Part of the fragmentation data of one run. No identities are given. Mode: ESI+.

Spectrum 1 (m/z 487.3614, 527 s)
strong (>30%): 259.0984 374.2591 374.7632 487.3591
medium (5-30%): 131.0045 135.0002 187.0408 229.0873 260.0981 263.2348 311.1592 319.1957 321.2748 337.2042 338.2079 375.2641 469.3014 485.2864 485.3332
weak (<5%): 307.1533 427.3254 485.2579

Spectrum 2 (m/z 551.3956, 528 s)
strong (>30%): 337.2054 374.2573 374.7610
medium (5-30%): 131.0027 197.1173 213.0509 222.0863 259.1012 261.1469 271.1156 285.1281 311.1592 319.1941 320.1994 375.2716 519.1709 548.3472 549.3419 551.3916
weak (<5%): 182.0909 375.7653 387.2409

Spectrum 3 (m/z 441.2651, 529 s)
strong (>30%): 313.2749 319.1984 337.2073 441.2627
medium (5-30%): 123.0429 137.0606 147.1143 159.1137 173.9803 183.0386 223.0972 273.0814 274.0814 287.2233 355.2102 393.2369 403.1867 421.2796 425.3410 439.2271 439.2728 439.3062

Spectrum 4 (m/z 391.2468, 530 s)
strong (>30%): 391.2462
medium (5-30%): 349.1419 389.1215
weak (<5%): 107.0856 111.0548 164.0987 194.0797 205.1772 207.1606 229.0959 235.1621 317.1731 320.2270 335.2197 350.1423 356.0871 359.0806 374.0992 388.1259 389.2711 389.3099 389.7364

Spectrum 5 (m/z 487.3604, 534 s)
strong (>30%): 487.3605
medium (5-30%): 259.1006 260.0995 263.0460 319.1101 375.1711 431.2325
weak (<5%): 165.0242 184.0717 223.1490 229.0465 229.0951 281.0558 349.1757 359.2315 363.3004 405.1845 432.2436 432.2940 470.3191 485.3325 485.3737

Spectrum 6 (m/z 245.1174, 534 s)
strong (>30%): 189.0540 245.1155
medium (5-30%): 129.0681 131.0486 132.0510 133.0710 184.0602 187.0500 190.0536 194.1332 215.0737 219.0821
weak (<5%): 165.0222 165.0703 169.0811 173.0915 177.0596 183.0811 200.0418 212.0749 241.0252 243.1051

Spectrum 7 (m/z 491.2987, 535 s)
strong (>30%): 491.2997
medium (5-30%): 265.0956 431.2393 488.3723 489.3651
weak (<5%): 80.9480 149.1384 251.0713 259.0995 264.0517 266.0880 325.1699 360.8901 365.2322 376.1749 377.0808 377.1739 386.1076 432.2343 476.3613 488.3006 489.3219

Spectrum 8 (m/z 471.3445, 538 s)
strong (>30%): 471.3446
medium (5-30%): 229.0886 437.3562
weak (<5%): 101.0604 120.9667 141.1253 163.1517 213.0950 217.1936 221.1327 277.1055 321.2755 345.2144 355.2027 358.1948 363.2063 410.2940 446.1104 451.3042 451.3373 453.3591 469.2600

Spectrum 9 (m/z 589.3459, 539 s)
strong (>30%): 589.3459
medium (5-30%): 91.0536 586.8682 587.3714
weak (<5%): 87.0420 111.0787 131.0719 176.0967 189.0449 243.1206 270.1187 321.1243 326.2033 331.2234 345.2399 359.2113 403.2338 467.3204 472.2495 522.2839 570.3358 586.3401

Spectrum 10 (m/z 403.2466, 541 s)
strong (>30%): 403.2462
medium (5-30%): 335.1270
weak (<5%): 83.0862 84.9597 101.0720 135.0036 137.0586 143.9976 164.9626 201.1253 223.0657 227.2347 241.0552 289.0674 308.2952 333.9568 337.1328 360.1815 365.2511 374.2185 376.9719 401.2658

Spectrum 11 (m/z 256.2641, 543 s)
strong (>30%): 229.0495 256.2645
medium (5-30%): 161.0641 189.0535 201.0540 205.0503 217.0497 227.0715 244.0777
weak (<5%): 88.0753 102.0907 177.0546 184.0526 187.0426 200.0456 202.0280 203.0689 213.0556 215.0337 229.0868 241.0883 243.0664

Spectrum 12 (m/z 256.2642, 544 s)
strong (>30%): 256.2643
medium (5-30%): 189.0535 201.0535 205.0510 217.0520 227.0713 229.0491 244.0743
weak (<5%): 88.0719 145.0644 158.1562 161.0603 170.0757 174.0281 202.0236 203.0373 213.0573 217.0851 226.0613 229.0855 231.0652 243.0688

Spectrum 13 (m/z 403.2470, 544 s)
strong (>30%): 403.2465
medium (5-30%): 135.1186 144.0904 157.1024 169.9851 175.0387 290.1612 335.1289 339.7329 358.3227 371.1054 401.2852
weak (<5%): 109.0677 120.0898 158.0435 167.0341 228.9760 249.1724 277.0757 355.2343 384.1745 385.2935

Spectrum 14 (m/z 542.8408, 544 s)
strong (>30%): 91.0537 149.0733 281.0801 411.3074 412.3071 542.8398
medium (5-30%): 117.0894 186.1211 229.0821 233.1056 259.0987 273.1341 316.1097 334.2814 349.0622 431.7482 437.2516 487.2414 498.4944 501.2478 507.5004 523.3541

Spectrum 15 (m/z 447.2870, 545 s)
strong (>30%): 83.0399 105.0714 149.0927 151.0703 155.0115 161.1360 162.1386 167.0741 183.0422 187.0052 215.1755 251.0721 285.1416 296.0714 409.3102 426.1629 427.3466 445.1514 445.2153 445.3056 445.3308 445.3758

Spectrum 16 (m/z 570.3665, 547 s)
strong (>30%): 345.2413 570.3709
medium (5-30%): 81.0287 85.0980 125.0571 126.1074 188.1006 231.0868 231.1059 243.1673 244.1699 298.1693 302.6779 303.1465 311.1805 311.2544 326.3330 336.6906 340.0777 509.7359 567.3597 568.2971

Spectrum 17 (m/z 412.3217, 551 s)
strong (>30%): 97.0994 121.0641 152.1064 412.3173
medium (5-30%): 81.0686 83.0847 90.9747 107.0824 122.0682 149.1348 163.1570 195.0525 209.0804 211.0829 267.1051 302.0808 302.2178 366.0407 372.8880 378.0005 395.3484 407.9902

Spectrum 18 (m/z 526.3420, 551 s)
strong (>30%): 267.0969 526.3412
medium (5-30%): 91.0537 113.1366 171.0281 172.1767 177.1102 195.1161 199.0941 203.1805 265.0840 283.2523 297.0981 300.0750 341.2009 365.0721 374.0003 401.1432 402.1970 442.3433 463.2771 523.2825

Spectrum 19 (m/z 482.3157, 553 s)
strong (>30%): 482.3146
medium (5-30%): 251.0678 252.0757 259.0990 350.2557 468.2392 479.2898 479.7975 480.3092
weak (<5%): 85.0992 107.0710 111.0789 133.0867 219.1774 243.1829 253.0849 260.0195 265.1649 269.0820 342.1042 479.3602 479.3920

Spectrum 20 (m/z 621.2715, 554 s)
strong (>30%): 621.2722
medium (5-30%): 433.2059 475.2143 519.2346 521.2549 547.2310 548.2401 549.2452 593.2786
weak (<5%): 403.1870 405.2028 419.2240 432.2056 434.2013 445.2099 446.2075 447.2188 448.2218 461.1984 473.2156 474.2062 520.2410

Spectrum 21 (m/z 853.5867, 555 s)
strong (>30%): 853.5844
medium (5-30%): 849.5320
weak (<5%): 123.0352 124.0327 135.1164 259.0977 310.2291 323.1795 331.2123 353.2783 377.2337 524.3725 527.8397 554.7817 652.8458 777.4247 808.0002 832.6164 849.6390 850.5298 850.6389 851.5394

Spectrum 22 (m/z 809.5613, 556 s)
strong (>30%): 809.5614
weak (<5%): 149.0601 349.1429 353.2629 384.1810 402.1942 477.2659 479.3463 480.3566 481.2917 481.3728 487.2863 805.6049 806.4003 806.6076 807.4145

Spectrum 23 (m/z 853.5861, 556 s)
strong (>30%): 849.5267 853.5867
medium (5-30%): 808.0013 850.4680 850.5350
weak (<5%): 107.0538 207.0620 211.0718 248.9128 261.1068 266.0704 343.0242 360.0994 458.2060 500.1348 523.3386 526.2777 533.2015 541.3072 593.4377 848.5258 851.5389

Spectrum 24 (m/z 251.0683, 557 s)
strong (>30%): 195.0665 251.0699
medium (5-30%): 101.0284 111.1177 113.0612 119.0869 136.9330 155.9758 196.1066 242.1187

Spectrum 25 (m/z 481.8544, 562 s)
strong (>30%): 86.0968
medium (5-30%): 87.0986 199.1809 227.1763 251.0689 252.0693 284.1959
weak (<5%): 143.1195 154.1573 200.1855 269.0790 340.2567 368.7724 369.2765 396.8017 397.2769 425.3152 425.8144 479.3446

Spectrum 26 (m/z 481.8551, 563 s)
strong (>30%): 86.0963 251.0660
medium (5-30%): 87.0980 109.0987 143.1188 199.1831 200.1819 227.1770 228.1818 252.0691 269.0893 284.1960 340.2538 352.2599 397.2858 425.3152 453.3477 479.3079 479.3491
weak (<5%): 211.1807 239.1802 369.2909

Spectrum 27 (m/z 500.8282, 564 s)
strong (>30%): 500.8278
medium (5-30%): 373.7453
weak (<5%): 175.0770 197.0757 209.1082 250.1843 253.1366 259.0993 280.1871 317.2051 322.2009 324.7085 347.7332 350.2303 383.3441 396.2674 421.2924 430.2868 443.7881 444.2813 458.3266 498.2535

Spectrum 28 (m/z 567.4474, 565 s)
strong (>30%): 89.0608 133.0871 177.1117 285.2833 565.3947 567.4518
medium (5-30%): 85.1003 87.0469 113.1305 117.0922 119.0880 121.1001 131.0870 161.1182 165.0905 181.1221 185.0139 193.1009 209.1302 221.1549 275.1887 329.3075

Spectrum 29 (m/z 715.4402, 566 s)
strong (>30%): 715.4392
weak (<5%): 89.0620 137.0988 195.1164 229.0856 258.1419 261.1051 268.9443 271.1512 319.1971 333.1691 485.3546 579.7941 603.3301 609.2786 641.1783 643.3394 672.0829 711.5234 712.4376 712.5015 713.4469

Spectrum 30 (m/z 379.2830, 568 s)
strong (>30%): 379.2821
medium (5-30%): 257.0830 313.1455 314.1486
weak (<5%): 95.0852 129.0527 185.0604 197.2077 199.0240 199.1481 215.0341 229.0485 259.0985 271.0971 319.1945 321.2090 323.1838 335.1566 337.2015 377.1558 377.2626 377.3102

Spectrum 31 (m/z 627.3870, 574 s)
strong (>30%): 627.3875
medium (5-30%): 624.2917
weak (<5%): 139.0716 151.0969 156.0681 192.1815 229.0903 243.0610 265.1514 286.9577 308.2398 334.1213 340.1650 550.2567 552.2646 562.3743 606.2763 610.6296 624.4664 625.2802 625.3311 625.3522

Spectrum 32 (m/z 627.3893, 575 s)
strong (>30%): 624.2744 627.3901
medium (5-30%): 173.1360 185.1301 226.9550 247.1678 287.0875 303.0915 326.2738 377.6980 387.1031 402.2984 434.3078 445.0199 445.6660 500.2869 514.7238 524.2360 624.4659 625.3116 625.3824 625.4354

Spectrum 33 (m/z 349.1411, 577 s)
strong (>30%): 349.1435
medium (5-30%): 144.9805 239.2442 252.1346 281.1645 283.9466 306.1647 308.3638 338.6906
weak (<5%): 89.0596 149.0221 181.0878 205.1201 209.1175 213.0517 268.9283 307.1220 318.0502 321.1163 326.9963 331.2108 347.3175

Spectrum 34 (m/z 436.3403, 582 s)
strong (>30%): 329.6845 434.3431 436.3368
medium (5-30%): 81.0693 83.0826 121.1024 137.1328 175.1171 230.0886 257.2336 263.0898 287.2841 295.1163 308.0093 318.1541 324.1201 329.2048 389.0740 395.3002 396.9851 413.1852 419.0845

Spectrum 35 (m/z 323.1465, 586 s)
strong (>30%): 213.0604 281.0807 297.1139 323.1445
medium (5-30%): 84.9597 95.0867 157.0629 187.0725 199.0847 217.0514 225.0921 239.0713 241.0466 243.0667 259.1008 271.0969 279.2304 282.0785 290.0717 302.1928 321.1544 321.2429

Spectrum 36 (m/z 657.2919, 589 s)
strong (>30%): 318.1545 583.2500 611.2496 612.2595 613.2755 613.3104 614.3247 657.2933
medium (5-30%): 229.0836 321.1288 425.2119 450.2412 465.2124 481.2165 482.2418 494.2330 497.2574 539.2596 568.2613 584.2654 654.3925 655.3676

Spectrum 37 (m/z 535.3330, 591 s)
strong (>30%): 252.1746
medium (5-30%): 181.0903 196.1131 253.1750 277.1510 281.0746 533.3808 535.3388
weak (<5%): 168.0775 182.0914 183.0992 184.1108 265.1099 282.0859 326.1164 371.1498 390.6549 414.1116 491.3230 511.6748 533.3463 533.4225

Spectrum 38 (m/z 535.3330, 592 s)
strong (>30%): 252.1746
medium (5-30%): 181.0898 196.1128 253.1772 281.0814 535.3298
weak (<5%): 80.9468 91.0527 102.0694 176.9951 180.0872 182.0912 196.1818 197.1115 244.0597 282.2681 287.9972 299.0899 404.3734 459.3969 533.2509 533.3771

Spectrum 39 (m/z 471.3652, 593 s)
strong (>30%): 471.3694
medium (5-30%): 133.1027 469.3352
weak (<5%): 81.0743 137.0704 151.1508 165.1671 173.1386 176.0676 187.0391 199.1475 207.2062 210.0935 212.9410 229.0858 245.1918 313.2155 324.1036 359.2550 377.2149 451.4056 453.3344

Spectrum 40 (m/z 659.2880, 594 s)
strong (>30%): 659.2884
weak (<5%): 123.0394 163.1494 179.0373 189.0574 189.1018 211.0510 246.0831 251.1535 282.0893 306.1851 327.1571 339.1733 395.1654 403.1953 405.3359 462.2378 518.7856 544.8640 613.3003 657.3130 657.4212

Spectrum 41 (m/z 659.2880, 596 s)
strong (>30%): 659.2873
medium (5-30%): 403.1825
weak (<5%): 95.0851 133.0874 181.0862 211.8160 257.1042 257.2484 275.1210 294.2399 313.2013 344.9964 385.1054 404.1966 405.3362 413.3513 422.3470 429.3102 515.3763 656.5346 657.3149 657.4748

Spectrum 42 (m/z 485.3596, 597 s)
strong (>30%): 485.3600
medium (5-30%): 107.0872 189.0556 190.0603 193.0864 231.1276 259.0971 260.1024 339.2901 452.3310 454.3557 467.3694 483.2318 483.3700
weak (<5%): 184.0999 187.0340 227.0728 244.0735 261.1092 313.1291 421.2603 466.1400

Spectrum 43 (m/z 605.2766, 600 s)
strong (>30%): 605.2758
medium (5-30%): 345.2400 349.1413 350.1450 487.2483 531.2415 533.2572
weak (<5%): 133.0774 232.1300 243.1707 379.3221 416.2001 430.2120 445.2325 459.2164 460.2278 474.2418 475.2431 488.2555 532.2485 534.2632 603.4053

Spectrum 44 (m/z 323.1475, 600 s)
strong (>30%): 281.0779 323.1519
medium (5-30%): 81.0692 85.0311 95.0912 128.0618 185.0614 192.0733 210.0894 227.0395 227.0765 239.0665 241.0487 242.0599 243.8799 255.0668 256.1349 279.1756 282.0823 292.8115 297.1159 321.1338

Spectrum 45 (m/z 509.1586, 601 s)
strong (>30%): 251.0666 281.0790
medium (5-30%): 152.0808 165.0909 207.1133 229.0863 269.0865 282.0794 299.0916 300.0894 342.2711 377.1697 506.4009 507.3387
weak (<5%): 109.0652 179.1737 226.0629 256.0916 262.0884 284.0836 470.3952 507.2945

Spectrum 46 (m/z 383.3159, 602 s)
strong (>30%): 313.1458 383.3153
medium (5-30%): 127.1087 229.0484 257.0778 271.0999 285.1465 314.1412 315.1568 381.2085
weak (<5%): 84.9426 99.0429 133.1050 137.0568 173.0577 189.0596 200.0314 223.1113 297.1204 311.1445 343.2840 347.3418

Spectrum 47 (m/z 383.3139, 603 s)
strong (>30%): 383.3144
medium (5-30%): 243.1038 257.0829 271.0954 313.1460 381.2058
weak (<5%): 179.0678 195.0388 197.0885 199.0260 203.0350 205.2006 228.0798 230.0504 255.1119 270.1033 285.1451 323.1495 331.2201 353.1751 381.1635 381.2737

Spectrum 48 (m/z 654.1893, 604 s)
strong (>30%): 494.1490 496.1585 594.1646 595.1753 596.1637 654.1901
medium (5-30%): 179.1127 229.0909 290.0913 313.0587 458.1730 492.1305 493.1131 495.1526 505.2371 507.1114 521.1420 527.2074 551.2741 609.2408 632.3512 651.3999

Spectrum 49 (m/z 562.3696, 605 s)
strong (>30%): 560.1324 562.3653
medium (5-30%): 197.0750 439.2560 467.3751 559.1333 559.4470
weak (<5%): 159.0340 208.1003 225.2640 227.0773 243.1236 252.0800 253.1549 269.0817 276.9357 307.2369 335.1295 420.7116 428.0354 537.3419 559.5021

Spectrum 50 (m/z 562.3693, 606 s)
strong (>30%): 559.1321 560.1346 562.3674
medium (5-30%): 135.1185 439.2521 559.0417 559.2585 559.4023 560.3978
weak (<5%): 89.0590 123.0492 133.1030 136.0452 154.0591 251.0665 253.0443 257.0572 326.1808 488.2831 543.3430 544.3329 560.2441

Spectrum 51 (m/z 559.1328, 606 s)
strong (>30%): 559.1353
medium (5-30%): 373.1074 557.3019
weak (<5%): 80.0572 91.0557 109.0997 141.1677 144.0822 183.0406 223.0688 225.0621 237.1446 243.1766 259.0963 287.0029 322.2574 356.0619 357.0731 372.0992 446.2248 555.9713 556.2772

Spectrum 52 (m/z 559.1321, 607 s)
strong (>30%): 559.1331
medium (5-30%): 163.0747 251.0742 278.1099 281.0797 539.3211 557.2902 557.3403
weak (<5%): 125.0971 185.1184 186.8523 209.0323 229.0828 257.0784 283.1231 333.6767 335.2891 369.1879 375.0998 507.2154 556.4299 557.3828

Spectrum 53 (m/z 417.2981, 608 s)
strong (>30%): 417.3028
medium (5-30%): 109.1033 119.0882 121.1044 123.0958 133.0984 151.0713 151.1478 154.0619 224.1720 311.1278 311.2652 337.2028 339.2195 371.0816 373.1967 383.7157 389.0822 397.3301 399.2855 415.1820 415.2752

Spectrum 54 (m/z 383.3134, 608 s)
strong (>30%): 313.1414 381.2943 383.3134
medium (5-30%): 112.0301 211.0948 215.0345 215.0744 217.0468 229.0561 255.1058 257.0841 271.1031 271.1296 298.1134 314.1420 359.1922 381.1946 381.3651
weak (<5%): 174.8750 183.0730 205.1967 227.1186

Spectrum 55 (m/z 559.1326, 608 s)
strong (>30%): 559.1311
medium (5-30%): 87.0432 107.9668 109.0697 137.1314 145.1005 153.0908 237.1118 238.1174 239.1305 251.1929 285.1311 295.1220 335.0960 405.2957 419.3208 489.3734 512.0280 557.2863 557.3424 557.3891 557.4270

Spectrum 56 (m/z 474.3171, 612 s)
strong (>30%): 474.3194
medium (5-30%): 107.0895 471.3476
weak (<5%): 75.0444 97.0654 99.0055 100.1186 126.0885 155.1665 177.1145 180.1049 193.1040 223.2084 254.0678 264.2673 333.2621 367.2280 421.7807 435.3534 453.3276 465.5424 472.3529

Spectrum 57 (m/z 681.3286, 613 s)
strong (>30%): 575.2638 635.2903 636.2927
medium (5-30%): 101.0594 229.0858 235.1110 243.0690 248.2266 260.1011 281.0791 349.1509 404.2195 419.2569 447.2200 475.2463 486.2078 574.3425 641.3050 659.8004 678.4390 679.4368 681.3273

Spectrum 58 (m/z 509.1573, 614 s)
strong (>30%): 251.0699 281.0801
medium (5-30%): 157.0857 162.9643 172.9748 173.0537 209.1212 225.2048 229.0857 252.0677 255.0901 257.2577 269.0780 282.0824 324.1960 348.2744 359.2453 466.3538 475.4053 506.5622 507.2979 507.3784

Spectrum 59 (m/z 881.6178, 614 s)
strong (>30%): 881.6167
weak (<5%): 161.1414 170.0885 170.1864 173.0233 192.9888 219.0698 276.2653 277.2751 337.9068 375.1848 389.1442 425.2093 459.2118 496.2767 623.4128 643.4250 679.5334 832.2500 864.5502 879.5010 880.0903

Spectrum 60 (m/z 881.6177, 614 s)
strong (>30%): 881.6172
weak (<5%): 90.0630 160.9027 162.9120 177.1159 257.8381 276.2668 281.1339 351.1948 382.2950 383.3107 402.7476 550.5084 615.2525 623.4031 632.7003 864.5587 865.5645 877.4885 877.5811 877.6687 879.4433

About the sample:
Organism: Citrus sinensis
MS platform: maXis 4G
Preparation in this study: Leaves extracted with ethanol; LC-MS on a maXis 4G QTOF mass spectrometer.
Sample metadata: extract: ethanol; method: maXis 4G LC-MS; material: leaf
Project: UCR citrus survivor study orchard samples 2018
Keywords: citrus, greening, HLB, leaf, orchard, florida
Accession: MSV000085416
